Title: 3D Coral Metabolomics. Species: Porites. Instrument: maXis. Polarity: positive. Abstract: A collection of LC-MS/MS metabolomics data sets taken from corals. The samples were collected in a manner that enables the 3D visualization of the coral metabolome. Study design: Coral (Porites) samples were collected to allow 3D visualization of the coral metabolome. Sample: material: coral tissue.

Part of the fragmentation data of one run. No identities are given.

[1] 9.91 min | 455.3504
> 455.350 <100>
> 403.206 <11>
> 399.311 <12>
> 341.155 <14>
> 322.169 <11>
> 295.091 <12>
> 282.107 <11>
> 228.273 <11>
> 217.100 <12>
> 211.094 <11>
> 209.129 <11>
> 206.927 <12>
> 203.071 <11>
> 181.084 <13>
> 167.038 <13>
> 163.110 <11>
> 159.119 <11>
> 135.002 <12>
> 132.089 <13>
> 128.061 <12>
> 104.009 <15>
> 99.044 <12>

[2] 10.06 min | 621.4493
> 621.449 <100>
> 619.444 <37>
> 619.366 <16>
> 605.445 <18>
> 578.430 <14>
> 551.401 <13>
> 497.371 <18>
> 425.315 <13>
> 401.305 <19>
> 311.145 <13>
> 269.146 <22>
> 265.173 <15>
> 256.823 <15>
> 255.100 <14>
> 248.150 <13>
> 247.137 <14>
> 242.852 <16>
> 234.147 <15>
> 233.120 <13>
> 211.138 <15>
> 173.130 <13>
> 165.125 <13>

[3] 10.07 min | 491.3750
> 489.300 <74>
> 488.336 <54>
> 427.795 <50>
> 411.084 <51>
> 322.818 <64>
> 318.797 <76>
> 315.201 <48>
> 270.314 <71>
> 267.131 <50>
> 253.005 <58>
> 252.048 <53>
> 242.848 <48>
> 233.029 <64>
> 231.085 <50>
> 231.063 <62>
> 227.101 <54>
> 215.790 <50>
> 197.893 <49>
> 191.142 <56>
> 184.892 <100>
> 179.148 <76>
> 129.055 <53>

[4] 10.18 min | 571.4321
> 571.433 <100>
> 569.411 <13>
> 503.267 <10>
> 486.354 <9>
> 471.369 <9>
> 448.344 <10>
> 443.341 <9>
> 440.203 <10>
> 311.147 <9>
> 255.013 <9>
> 245.186 <10>
> 242.925 <10>
> 187.074 <10>
> 173.096 <9>
> 151.147 <10>
> 145.104 <16>
> 145.064 <9>
> 137.102 <9>
> 124.087 <15>
> 123.047 <11>
> 120.992 <13>
> 112.084 <9>

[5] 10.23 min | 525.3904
> 525.397 <100>
> 523.603 <27>
> 522.599 <42>
> 510.258 <8>
> 482.358 <8>
> 357.155 <8>
> 332.814 <9>
> 321.104 <11>
> 302.147 <9>
> 281.300 <8>
> 246.047 <8>
> 216.003 <8>
> 191.035 <8>
> 184.889 <9>
> 161.091 <9>
> 157.100 <10>
> 141.091 <8>
> 133.088 <8>
> 111.081 <10>
> 104.009 <9>
> 100.077 <9>
> 80.949 <8>

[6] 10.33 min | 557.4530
> 555.440 <27>
> 554.873 <21>
> 494.985 <21>
> 379.121 <28>
> 357.162 <22>
> 337.102 <24>
> 325.221 <21>
> 277.180 <26>
> 250.913 <23>
> 240.093 <26>
> 232.197 <22>
> 231.178 <30>
> 215.025 <23>
> 186.072 <24>
> 181.087 <22>
> 179.153 <20>
> 170.208 <24>
> 161.965 <21>
> 137.061 <100>
> 112.050 <21>
> 107.968 <24>
> 87.975 <24>

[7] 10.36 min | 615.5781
> 615.580 <100>
> 613.505 <14>
> 613.318 <13>
> 612.493 <18>
> 529.391 <14>
> 337.148 <13>
> 337.104 <14>
> 315.298 <15>
> 313.314 <14>
> 296.958 <13>
> 256.829 <14>
> 255.060 <15>
> 211.108 <15>
> 194.900 <15>
> 194.204 <18>
> 184.138 <14>
> 180.112 <13>
> 161.078 <13>
> 152.031 <14>
> 136.092 <14>
> 107.972 <13>
> 83.087 <13>

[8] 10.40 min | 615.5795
> 615.584 <100>
> 613.333 <21>
> 612.492 <22>
> 555.438 <20>
> 456.174 <17>
> 337.102 <21>
> 323.212 <18>
> 307.149 <17>
> 253.109 <16>
> 237.112 <17>
> 217.123 <16>
> 211.051 <16>
> 209.155 <23>
> 190.027 <22>
> 180.075 <16>
> 165.094 <16>
> 162.905 <15>
> 147.123 <17>
> 139.112 <17>
> 135.078 <17>
> 131.054 <17>
> 82.948 <21>

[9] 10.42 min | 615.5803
> 615.582 <100>
> 559.500 <14>
> 480.861 <12>
> 473.356 <14>
> 419.359 <12>
> 341.897 <13>
> 337.103 <14>
> 312.137 <14>
> 309.160 <14>
> 304.123 <14>
> 288.943 <23>
> 282.933 <14>
> 257.148 <15>
> 249.143 <20>
> 225.125 <13>
> 216.922 <12>
> 199.150 <12>
> 186.097 <13>
> 171.116 <13>
> 142.079 <12>
> 133.104 <12>
> 57.001 <12>

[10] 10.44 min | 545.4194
> 545.423 <100>
> 513.389 <11>
> 413.292 <11>
> 337.103 <12>
> 321.200 <12>
> 289.194 <11>
> 278.186 <11>
> 226.948 <18>
> 211.057 <11>
> 206.982 <11>
> 206.897 <11>
> 188.964 <11>
> 184.890 <19>
> 171.141 <16>
> 163.004 <12>
> 153.055 <12>
> 147.019 <11>
> 137.059 <12>
> 124.089 <14>
> 123.083 <12>
> 107.086 <13>
> 83.087 <15>

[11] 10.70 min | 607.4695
> 607.470 <100>
> 605.464 <24>
> 547.495 <16>
> 537.338 <15>
> 484.389 <15>
> 469.353 <16>
> 449.251 <16>
> 348.144 <19>
> 345.139 <16>
> 342.783 <15>
> 325.066 <14>
> 315.094 <13>
> 311.323 <14>
> 302.146 <14>
> 271.099 <18>
> 260.952 <13>
> 249.165 <16>
> 225.080 <17>
> 216.962 <14>
> 209.080 <13>
> 181.124 <15>
> 147.080 <18>

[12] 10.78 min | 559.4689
> 559.469 <100>
> 557.450 <11>
> 484.983 <12>
> 455.405 <9>
> 450.361 <8>
> 449.355 <10>
> 430.993 <10>
> 420.216 <11>
> 383.179 <10>
> 291.200 <10>
> 226.947 <8>
> 219.096 <9>
> 212.102 <10>
> 183.141 <9>
> 167.117 <10>
> 158.968 <10>
> 147.900 <11>
> 134.999 <10>
> 123.082 <9>
> 109.105 <11>
> 98.919 <8>
> 80.955 <9>
